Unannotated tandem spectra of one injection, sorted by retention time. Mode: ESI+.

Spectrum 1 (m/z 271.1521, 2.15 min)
large, above 25% of base peak: [247.0836 / 271.1523]
medium, 5-25%: [109.0285 / 116.9810 / 145.1179 / 165.0559 / 173.0080 / 201.0829 / 227.0042 / 229.0761]

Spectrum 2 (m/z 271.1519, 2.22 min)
large, above 25% of base peak: [271.1521]
medium, 5-25%: [247.0873]
small, below 5%: [116.9815 / 133.0616 / 173.0168 / 190.0307 / 220.0856 / 234.9707 / 237.0179 / 251.0799]

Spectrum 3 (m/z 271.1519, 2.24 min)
large, above 25% of base peak: [271.1502]
small, below 5%: [96.0586 / 105.0290 / 191.0205 / 229.0759 / 237.1031 / 238.9926 / 247.0851 / 252.1946 / 258.0773]

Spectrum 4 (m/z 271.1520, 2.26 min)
large, above 25% of base peak: [271.1524]
small, below 5%: [105.0711 / 122.0114 / 147.9546 / 202.0938 / 206.1655 / 211.1320 / 247.0412 / 247.0858 / 252.0941]

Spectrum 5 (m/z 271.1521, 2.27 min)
large, above 25% of base peak: [271.1512]
small, below 5%: [123.0404 / 157.0631 / 182.0502 / 194.1102 / 218.2593 / 230.9538 / 233.0692 / 247.0736 / 252.0947]

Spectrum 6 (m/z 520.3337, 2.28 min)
large, above 25% of base peak: [89.0556 / 133.0830 / 177.1114 / 503.3071 / 504.3122 / 520.3388]
medium, 5-25%: [221.1387 / 266.1526 / 311.1525 / 518.2834]

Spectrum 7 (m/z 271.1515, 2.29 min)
large, above 25% of base peak: [271.1516]
small, below 5%: [121.0944 / 175.1482 / 211.0644 / 235.1369 / 247.0900 / 249.1201 / 252.0803 / 252.1892 / 254.2004]

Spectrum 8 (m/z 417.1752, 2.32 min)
large, above 25% of base peak: [85.0231 / 93.0666 / 97.0246 / 127.0363 / 145.0471 / 149.0928 / 159.0263 / 167.1041 / 231.0527 / 249.0605]

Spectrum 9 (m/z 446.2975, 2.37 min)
large, above 25% of base peak: [89.0550 / 133.0835 / 147.0987 / 429.2707 / 446.2997]
medium, 5-25%: [103.0728 / 177.0552 / 177.1140 / 430.2833 / 444.1246]

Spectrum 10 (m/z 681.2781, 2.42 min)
large, above 25% of base peak: [259.1074 / 301.1203 / 319.1296 / 337.1349]
medium, 5-25%: [133.0838 / 172.0416 / 245.0985 / 267.1183 / 335.1288 / 345.1409]

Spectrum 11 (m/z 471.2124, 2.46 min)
large, above 25% of base peak: [471.2135]
medium, 5-25%: [85.0245 / 133.0830 / 153.0045 / 160.0764 / 177.1062 / 207.1322 / 223.1329 / 225.1431 / 426.1548]

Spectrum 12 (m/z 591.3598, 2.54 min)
large, above 25% of base peak: [133.0831 / 177.1114 / 207.0662 / 591.3640]
medium, 5-25%: [149.0968 / 251.1738 / 291.0772 / 326.1534 / 572.1820 / 589.2409]

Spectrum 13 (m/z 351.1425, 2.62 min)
large, above 25% of base peak: [126.9990 / 247.1337 / 351.1430]
medium, 5-25%: [121.0979 / 159.0879 / 177.1218 / 217.0520 / 265.1380 / 288.1608 / 343.1348]

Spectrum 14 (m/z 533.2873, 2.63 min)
large, above 25% of base peak: [533.2881]
medium, 5-25%: [160.0750 / 207.0676 / 517.3234]
small, below 5%: [89.0566 / 133.0813 / 147.1010 / 167.0718 / 321.2486 / 367.1201]

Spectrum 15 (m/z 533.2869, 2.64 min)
large, above 25% of base peak: [533.2857]
medium, 5-25%: [103.0743 / 133.0860 / 160.0748 / 517.3235]
small, below 5%: [145.0661 / 177.1057 / 207.0645 / 385.1357 / 531.2607]

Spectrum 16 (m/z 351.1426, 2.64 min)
large, above 25% of base peak: [126.9970 / 247.1300 / 271.0606 / 351.1436]
medium, 5-25%: [151.0944 / 173.1209 / 248.1380 / 261.0667 / 265.1414 / 341.0714]

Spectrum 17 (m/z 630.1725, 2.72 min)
large, above 25% of base peak: [303.0883 / 465.1439]
medium, 5-25%: [129.0513 / 153.0178 / 177.0524 / 304.0890 / 449.1496 / 476.1199 / 627.3539 / 630.1708]

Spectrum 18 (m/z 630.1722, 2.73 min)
large, above 25% of base peak: [303.0869 / 465.1447]
medium, 5-25%: [129.0511 / 153.0167 / 177.0531 / 301.0737 / 304.0908 / 449.1466 / 476.1171 / 627.3560]

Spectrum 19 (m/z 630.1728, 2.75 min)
large, above 25% of base peak: [303.0871]
medium, 5-25%: [147.0633 / 153.0169 / 177.0547 / 304.0893 / 377.0559 / 449.1458 / 465.1371 / 476.1171 / 627.3560]

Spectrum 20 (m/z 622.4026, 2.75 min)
large, above 25% of base peak: [129.0498 / 207.0654 / 303.0858 / 622.4067]
medium, 5-25%: [153.0121 / 317.0630 / 436.2194 / 449.1457 / 463.1226 / 605.3820]

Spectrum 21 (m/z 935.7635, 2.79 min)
large, above 25% of base peak: [301.0759 / 303.0872 / 377.0555 / 630.1774]
medium, 5-25%: [177.0514 / 302.0765 / 463.1221 / 476.1173 / 609.1840 / 631.1586]

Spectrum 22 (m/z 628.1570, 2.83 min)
large, above 25% of base peak: [286.0483 / 301.0710 / 303.0839 / 341.2642 / 359.2832 / 465.1380]
medium, 5-25%: [305.2476 / 327.1694 / 463.1154 / 609.1851]

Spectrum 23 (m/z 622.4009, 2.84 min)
large, above 25% of base peak: [317.0656 / 318.0691 / 622.4063]
medium, 5-25%: [103.0722 / 123.1129 / 153.1246 / 167.1061 / 207.0638 / 321.2451 / 605.3774]

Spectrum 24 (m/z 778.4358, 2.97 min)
large, above 25% of base peak: [778.4357]
medium, 5-25%: [237.1377 / 750.4485]
small, below 5%: [244.1069 / 310.1942 / 334.1860 / 351.2201 / 423.2241 / 480.2325 / 761.4216]

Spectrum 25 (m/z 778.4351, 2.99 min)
large, above 25% of base peak: [778.4366]
medium, 5-25%: [150.0959 / 153.0148 / 169.0963 / 480.2255 / 750.4446]
small, below 5%: [131.0832 / 194.1247 / 306.1887 / 761.4233]

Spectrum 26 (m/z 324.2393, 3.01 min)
large, above 25% of base peak: [115.0733 / 117.0885 / 175.1322 / 309.2287]
medium, 5-25%: [89.0564 / 191.1336 / 193.1447 / 277.0692 / 289.1991 / 310.2385]

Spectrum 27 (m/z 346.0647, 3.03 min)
large, above 25% of base peak: [107.0464 / 144.0717 / 177.0045 / 207.0597 / 238.1038 / 277.1093 / 324.0715 / 326.1235 / 332.0535 / 344.1825]

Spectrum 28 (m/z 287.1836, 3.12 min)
large, above 25% of base peak: [287.1815]
medium, 5-25%: [158.9980 / 163.1195 / 179.0248 / 232.9621 / 248.0181 / 265.0692 / 266.0958 / 277.1049 / 285.1647]

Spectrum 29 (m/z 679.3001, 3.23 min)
large, above 25% of base peak: [204.0622 / 337.1226 / 338.1195 / 375.1141 / 490.2091 / 522.2274 / 647.2758 / 677.2919 / 677.3233 / 679.2987]

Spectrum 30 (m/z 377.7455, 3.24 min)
large, above 25% of base peak: [89.0556 / 103.0731 / 133.0839 / 177.1136 / 199.1244 / 375.2307]
medium, 5-25%: [162.1051 / 163.9914 / 195.1262 / 376.2399]

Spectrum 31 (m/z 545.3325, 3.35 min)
large, above 25% of base peak: [543.3093 / 545.3300]
medium, 5-25%: [158.9955 / 177.0556 / 251.1302 / 299.1342 / 311.0942 / 345.0998 / 363.2558 / 536.7460]

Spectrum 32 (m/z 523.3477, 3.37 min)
large, above 25% of base peak: [109.0992 / 135.1146 / 165.1256 / 201.1302 / 289.0545 / 289.2518 / 307.2642 / 325.2759 / 481.2275 / 482.2459]

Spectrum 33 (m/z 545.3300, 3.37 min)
large, above 25% of base peak: [543.3185 / 545.3258]
medium, 5-25%: [121.0610 / 214.0630 / 217.1617 / 304.1376 / 310.1042 / 363.2579 / 450.1204 / 533.7217]

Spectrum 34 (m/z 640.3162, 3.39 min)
large, above 25% of base peak: [281.1752]
medium, 5-25%: [171.1142 / 207.1427 / 250.0943 / 282.1815 / 299.1909 / 316.0511 / 331.0771 / 331.1161 / 483.2185]

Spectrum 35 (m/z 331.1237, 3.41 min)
large, above 25% of base peak: [250.0978 / 331.1211]
medium, 5-25%: [143.0033 / 149.0113 / 149.0583 / 154.0563 / 156.0370 / 187.0707 / 281.1030 / 299.1197]

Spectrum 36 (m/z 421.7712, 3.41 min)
large, above 25% of base peak: [89.0568 / 103.0715 / 133.0858 / 147.1004 / 177.1099 / 199.1272 / 228.1489]
medium, 5-25%: [87.0422 / 124.0797 / 419.2649]

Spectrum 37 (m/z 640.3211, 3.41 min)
large, above 25% of base peak: [281.1759]
medium, 5-25%: [161.1309 / 207.0659 / 250.0991 / 282.1761 / 331.0825 / 483.2258 / 637.1802 / 638.1807 / 638.2173]

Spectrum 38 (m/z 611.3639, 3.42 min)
large, above 25% of base peak: [123.1143 / 161.1299 / 165.1224 / 289.2529 / 291.2689 / 303.0838 / 307.2598 / 309.2807 / 327.2921 / 345.2986]

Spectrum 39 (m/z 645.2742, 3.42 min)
large, above 25% of base peak: [645.2748]
medium, 5-25%: [133.1019 / 313.1096 / 317.0663 / 325.1210 / 458.1672 / 526.2145 / 642.3541 / 643.2280 / 643.3077]

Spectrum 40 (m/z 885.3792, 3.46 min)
large, above 25% of base peak: [885.3790]
medium, 5-25%: [118.0608 / 146.0561 / 157.0947 / 177.0554 / 261.1307 / 286.1063 / 330.1429 / 385.1750 / 427.1662]

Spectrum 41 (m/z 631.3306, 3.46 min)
large, above 25% of base peak: [365.2703 / 629.3076 / 631.3288]
medium, 5-25%: [209.1351 / 245.2360 / 289.0576 / 308.2700 / 585.3260 / 587.3348 / 589.3529]

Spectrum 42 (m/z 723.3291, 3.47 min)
large, above 25% of base peak: [207.0642 / 534.2267 / 566.2469 / 567.2558]
medium, 5-25%: [138.0905 / 147.0416 / 166.0837 / 175.0389 / 177.0538 / 208.0674]

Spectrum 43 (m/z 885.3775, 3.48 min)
large, above 25% of base peak: [885.3776]
medium, 5-25%: [103.0301 / 146.0573 / 149.0969 / 157.0977 / 277.1088 / 286.1062 / 330.1444 / 882.3519 / 882.4600]

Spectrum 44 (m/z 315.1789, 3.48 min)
large, above 25% of base peak: [315.1792]
medium, 5-25%: [135.0650 / 149.0569 / 155.1022 / 168.0513 / 181.0056 / 297.1208 / 299.2165 / 313.1629]
small, below 5%: [275.0770]

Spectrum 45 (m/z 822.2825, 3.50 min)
large, above 25% of base peak: [153.0155 / 497.1455]
medium, 5-25%: [145.0490 / 153.0565 / 179.0302 / 195.0592 / 498.1471 / 503.2106 / 633.1940 / 819.1945]

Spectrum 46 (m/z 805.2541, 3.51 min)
large, above 25% of base peak: [153.0168 / 479.1346 / 497.1445 / 498.1519]
medium, 5-25%: [129.0515 / 149.0600 / 153.0543 / 177.0527 / 195.0664 / 311.0911]

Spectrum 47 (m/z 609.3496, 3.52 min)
large, above 25% of base peak: [175.0364 / 303.0838 / 307.2648]
medium, 5-25%: [95.0815 / 109.0957 / 151.1115 / 155.1419 / 177.0550 / 323.2578 / 359.1875]

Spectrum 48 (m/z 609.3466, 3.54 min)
large, above 25% of base peak: [137.1296 / 289.2499 / 307.2588 / 308.2661 / 325.2740]
medium, 5-25%: [149.1310 / 151.0792 / 207.0692 / 290.2574 / 343.2863]

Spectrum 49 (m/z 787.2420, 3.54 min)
large, above 25% of base peak: [311.0891 / 312.1016 / 479.1331]
medium, 5-25%: [129.0540 / 145.0928 / 207.0560 / 313.0704 / 333.1070 / 355.0894 / 785.4072]

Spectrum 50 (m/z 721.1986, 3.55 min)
large, above 25% of base peak: [207.0648]
medium, 5-25%: [119.0468 / 175.0364 / 208.0673]
small, below 5%: [147.0414 / 316.0576 / 413.1290]

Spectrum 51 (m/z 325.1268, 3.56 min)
large, above 25% of base peak: [325.1280]
medium, 5-25%: [136.0442 / 137.0555 / 191.0227 / 262.1372 / 291.1327 / 300.1403 / 306.1396 / 315.1515 / 323.1462]

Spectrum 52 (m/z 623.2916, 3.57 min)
large, above 25% of base peak: [281.1762 / 299.1860]
medium, 5-25%: [147.1130 / 207.1402 / 282.1787 / 289.2545 / 300.1924 / 307.2685]
small, below 5%: [189.1273 / 323.2631]

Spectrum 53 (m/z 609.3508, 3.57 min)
large, above 25% of base peak: [121.0986 / 165.1277 / 289.2516 / 305.2489 / 307.2643 / 323.2622 / 325.2768]
medium, 5-25%: [109.0968 / 207.0632 / 271.2420]

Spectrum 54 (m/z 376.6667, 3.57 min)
large, above 25% of base peak: [376.6708]
medium, 5-25%: [80.0497 / 217.0771 / 250.1209 / 305.1200 / 340.6596 / 341.6599 / 354.6597 / 355.1524 / 375.1116]

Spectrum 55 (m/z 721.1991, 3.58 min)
large, above 25% of base peak: [175.0375 / 207.0653]
medium, 5-25%: [147.0437 / 208.0718 / 316.0620 / 376.6704 / 660.2772 / 717.3397 / 717.3879 / 719.3052]

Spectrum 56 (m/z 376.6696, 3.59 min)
large, above 25% of base peak: [354.6596 / 376.6690]
medium, 5-25%: [340.6595 / 355.1588]
small, below 5%: [107.0454 / 260.1360 / 291.1303 / 292.1433 / 308.6634 / 335.1509]

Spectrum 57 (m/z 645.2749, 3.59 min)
large, above 25% of base peak: [243.1101 / 303.1371 / 643.2518 / 645.2678]
medium, 5-25%: [121.0967 / 133.0943 / 376.6858 / 379.2104 / 445.1471 / 483.2193]

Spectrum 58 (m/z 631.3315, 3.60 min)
large, above 25% of base peak: [377.1720 / 629.3159 / 631.3345]
medium, 5-25%: [138.0936 / 313.1257 / 315.1955 / 317.0662 / 354.6537 / 376.6765 / 383.2836]

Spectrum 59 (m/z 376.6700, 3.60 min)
large, above 25% of base peak: [354.6560 / 376.6672]
medium, 5-25%: [245.0656 / 312.1483 / 326.1457 / 332.1126 / 332.1373 / 341.1576 / 355.1563]
small, below 5%: [147.0439]

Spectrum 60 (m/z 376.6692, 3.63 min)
large, above 25% of base peak: [376.6729]
medium, 5-25%: [193.0596 / 215.0256 / 328.1731 / 333.6671 / 341.1823 / 345.6650 / 354.6660 / 355.1779 / 367.6873]

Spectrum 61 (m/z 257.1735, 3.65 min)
large, above 25% of base peak: [257.1734]
medium, 5-25%: [165.1269 / 182.1067 / 187.0582 / 195.1253 / 205.1612 / 219.0322 / 219.9705 / 254.1070]

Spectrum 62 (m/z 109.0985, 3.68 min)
large, above 25% of base peak: [109.0983]
medium, 5-25%: [86.9957]

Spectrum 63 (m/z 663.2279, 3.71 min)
large, above 25% of base peak: [121.0977 / 149.0942]
medium, 5-25%: [122.1024 / 167.1051 / 177.0575 / 217.0424 / 243.0676 / 353.0872 / 361.0941 / 661.3301]

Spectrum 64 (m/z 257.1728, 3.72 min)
large, above 25% of base peak: [85.0239 / 89.0567 / 119.0830 / 191.0178 / 201.1295 / 215.1956 / 222.1528]

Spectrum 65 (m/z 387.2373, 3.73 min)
large, above 25% of base peak: [387.2375]
small, below 5%: [203.0637 / 213.0801 / 234.1566 / 265.1695 / 342.1778 / 344.9385 / 367.1173 / 368.2752 / 380.1155]

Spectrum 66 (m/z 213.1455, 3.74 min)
large, above 25% of base peak: [213.1421]
medium, 5-25%: [84.0768 / 84.9538 / 95.0808 / 125.9860 / 135.1161 / 155.1476 / 195.1230 / 196.1318 / 197.1623]

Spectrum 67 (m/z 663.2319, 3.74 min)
large, above 25% of base peak: [121.1006 / 149.0943 / 361.0982]
medium, 5-25%: [122.1020 / 150.0975 / 177.0335 / 217.0502 / 245.0506 / 311.1433 / 661.3283]

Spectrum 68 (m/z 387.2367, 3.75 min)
large, above 25% of base peak: [387.2368]
small, below 5%: [159.1125 / 188.1105 / 269.1668 / 270.1436 / 279.1221 / 295.0050 / 339.1122 / 368.2709 / 385.2212]

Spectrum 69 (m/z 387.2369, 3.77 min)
large, above 25% of base peak: [387.2375]
small, below 5%: [180.0517 / 242.0523 / 269.1353 / 355.0822 / 367.2539 / 368.0864 / 370.2238 / 385.2282 / 385.2909]

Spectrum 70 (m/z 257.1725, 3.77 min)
large, above 25% of base peak: [257.1737]
medium, 5-25%: [89.0576 / 97.0519 / 149.0069 / 158.9937 / 162.1364 / 195.0633 / 226.1204]

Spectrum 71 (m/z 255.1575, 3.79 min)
large, above 25% of base peak: [255.1554]
medium, 5-25%: [134.0132 / 157.0979 / 158.9992 / 163.1098 / 171.1149 / 219.1375 / 219.2116]

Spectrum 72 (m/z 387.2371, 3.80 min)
large, above 25% of base peak: [387.2405]
medium, 5-25%: [85.0977 / 125.0967 / 145.0560 / 177.0567 / 262.0530 / 279.0499 / 319.1061 / 367.2528 / 385.2927]

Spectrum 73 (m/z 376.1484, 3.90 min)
large, above 25% of base peak: [130.0627 / 376.1469]
medium, 5-25%: [170.0630 / 312.1222 / 374.1563]
small, below 5%: [192.0934 / 213.0888 / 227.0766 / 366.1668 / 367.1560]

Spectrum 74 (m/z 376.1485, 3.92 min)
large, above 25% of base peak: [376.1500]
medium, 5-25%: [130.0631 / 367.1310]
small, below 5%: [181.0751 / 184.0027 / 231.0777 / 232.0825 / 286.0565 / 339.1498 / 373.6535]

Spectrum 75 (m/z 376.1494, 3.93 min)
large, above 25% of base peak: [376.1483]
medium, 5-25%: [130.0623]
small, below 5%: [119.0894 / 170.0584 / 170.0787 / 185.1161 / 198.0465 / 242.0439 / 243.0861 / 255.0516]

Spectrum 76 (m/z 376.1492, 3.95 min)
large, above 25% of base peak: [376.1486]
medium, 5-25%: [95.0928 / 130.0630 / 171.0553 / 207.0055 / 250.0972 / 301.0927 / 354.1431]
small, below 5%: [162.0507 / 374.2576]

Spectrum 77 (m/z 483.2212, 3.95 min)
large, above 25% of base peak: [483.2210]
medium, 5-25%: [159.0245 / 175.0948 / 354.1605 / 400.1468]
small, below 5%: [147.1049 / 217.2009 / 267.0570 / 299.1012 / 349.1292]

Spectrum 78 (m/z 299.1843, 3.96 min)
large, above 25% of base peak: [297.1689 / 299.1829]
medium, 5-25%: [123.1111 / 131.0694 / 163.0726 / 191.0620 / 272.1598 / 280.1571 / 291.1343 / 297.2158]

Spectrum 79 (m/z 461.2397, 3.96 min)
large, above 25% of base peak: [281.1763 / 376.1424]
medium, 5-25%: [111.0747 / 127.0342 / 158.0019 / 179.1336 / 299.1826 / 369.1877 / 403.1432 / 421.1314]

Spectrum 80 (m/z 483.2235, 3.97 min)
large, above 25% of base peak: [483.2223]
medium, 5-25%: [145.0931 / 213.0611 / 257.0385 / 315.0637 / 384.7786 / 395.1480 / 408.1837 / 437.1487 / 481.2060]

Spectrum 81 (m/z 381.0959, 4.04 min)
large, above 25% of base peak: [366.0766 / 381.1001]
medium, 5-25%: [85.0256 / 161.0941 / 177.0600 / 201.0041 / 204.9761 / 277.0051 / 279.0331 / 296.1414]

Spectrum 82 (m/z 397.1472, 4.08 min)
large, above 25% of base peak: [397.1517]
medium, 5-25%: [81.0682 / 83.0922 / 107.0514 / 135.1138 / 171.1307 / 227.1350 / 324.0678 / 325.1319 / 356.1283]

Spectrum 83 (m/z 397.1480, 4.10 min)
large, above 25% of base peak: [397.1479]
medium, 5-25%: [117.0871 / 136.0756 / 146.0881 / 206.1226 / 305.2406 / 306.2013 / 325.1249 / 365.1497 / 374.1591]

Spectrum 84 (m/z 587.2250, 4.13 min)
large, above 25% of base peak: [159.1146 / 160.1164 / 177.1232 / 389.1561]
medium, 5-25%: [117.0679 / 131.0832 / 285.1426 / 390.1665 / 407.1647 / 585.2970]

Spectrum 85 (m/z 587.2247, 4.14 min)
large, above 25% of base peak: [117.0686 / 159.1173 / 160.1174 / 177.1235 / 223.1361 / 389.1617]
medium, 5-25%: [127.0379 / 371.1397 / 390.1558 / 407.1677]

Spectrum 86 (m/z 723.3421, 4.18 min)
large, above 25% of base peak: [381.2310]
medium, 5-25%: [149.1342 / 233.1501 / 316.0553 / 349.2361 / 359.0801 / 367.2619 / 382.2293 / 433.1649 / 543.2425]

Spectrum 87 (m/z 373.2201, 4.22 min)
large, above 25% of base peak: [373.2210]
medium, 5-25%: [156.0349 / 196.0374 / 273.1081 / 273.1756 / 325.1213 / 333.1207 / 371.2385]
small, below 5%: [209.0311 / 351.1573]

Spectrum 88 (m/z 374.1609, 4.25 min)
large, above 25% of base peak: [191.0702 / 211.0596 / 325.1272 / 374.1622]
medium, 5-25%: [98.9709 / 121.1048 / 150.0297 / 193.1216 / 233.0304 / 245.1009]

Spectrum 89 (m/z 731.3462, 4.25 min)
large, above 25% of base peak: [731.3465]
medium, 5-25%: [207.0676 / 221.0818 / 255.2509 / 350.2489 / 421.1261 / 451.2533 / 569.2870 / 593.5793 / 716.2928]

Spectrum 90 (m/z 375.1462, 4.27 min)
large, above 25% of base peak: [191.0680 / 211.0580 / 325.1257 / 375.1494]
medium, 5-25%: [149.0078 / 156.0360 / 212.0649 / 244.0996 / 318.1117 / 373.2287]

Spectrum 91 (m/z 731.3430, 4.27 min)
large, above 25% of base peak: [731.3457]
medium, 5-25%: [244.0981 / 365.1031 / 569.2946]
small, below 5%: [207.0672 / 347.0761 / 369.2644 / 487.2197 / 641.3157 / 728.8453]

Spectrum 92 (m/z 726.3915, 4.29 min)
large, above 25% of base peak: [255.1586 / 269.1734 / 275.2045 / 349.2404 / 367.2495]
medium, 5-25%: [177.1256 / 221.0905 / 229.1457 / 247.2098 / 633.2634]

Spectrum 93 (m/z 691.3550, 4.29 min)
large, above 25% of base peak: [269.1761]
medium, 5-25%: [81.0625 / 159.1136 / 195.1435 / 270.1767 / 275.1969 / 349.2355 / 511.2876 / 512.2887 / 691.3628]

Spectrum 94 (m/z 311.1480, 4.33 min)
large, above 25% of base peak: [149.0942 / 309.1700]
medium, 5-25%: [142.0821 / 145.0482 / 151.0760 / 183.1091 / 203.0112 / 203.0911 / 222.9792 / 262.0165]

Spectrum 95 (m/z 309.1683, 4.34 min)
large, above 25% of base peak: [309.1670]
medium, 5-25%: [105.0633 / 121.0981 / 161.0271 / 175.1235 / 191.0211 / 235.0039 / 287.1148 / 291.2173 / 301.3423]

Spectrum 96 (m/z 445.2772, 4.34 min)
large, above 25% of base peak: [445.2786]
medium, 5-25%: [346.0638]
small, below 5%: [145.1012 / 193.0584 / 212.0980 / 213.0630 / 259.0856 / 291.2183 / 362.6752 / 443.2680]

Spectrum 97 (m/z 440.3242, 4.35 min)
large, above 25% of base peak: [117.0882 / 175.1323 / 233.1699 / 440.3235]
medium, 5-25%: [115.0732 / 218.0730 / 231.1613 / 346.0630 / 405.2830 / 425.2958]

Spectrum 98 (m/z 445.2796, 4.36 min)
large, above 25% of base peak: [445.2776]
small, below 5%: [151.0858 / 175.1323 / 313.2020 / 374.1485 / 394.9685 / 397.7316 / 415.0573 / 431.0088 / 443.2754]

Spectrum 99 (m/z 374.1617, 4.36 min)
large, above 25% of base peak: [221.0376 / 244.0923 / 248.1378 / 253.0674 / 271.0594 / 314.0811 / 325.1179 / 360.0857 / 372.1881 / 374.1651]

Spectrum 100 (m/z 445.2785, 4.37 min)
large, above 25% of base peak: [445.2784]
small, below 5%: [103.0364 / 117.0894 / 152.0206 / 276.1566 / 278.1098 / 332.1349 / 387.2332 / 425.3179 / 443.2780]

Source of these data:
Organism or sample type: Citrus sinensis
Acquired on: maXis 4G
Extract: ethanol (100%)
Material: leaf
Project: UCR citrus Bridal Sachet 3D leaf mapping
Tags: citrus, orange, HLB, greening, leaf
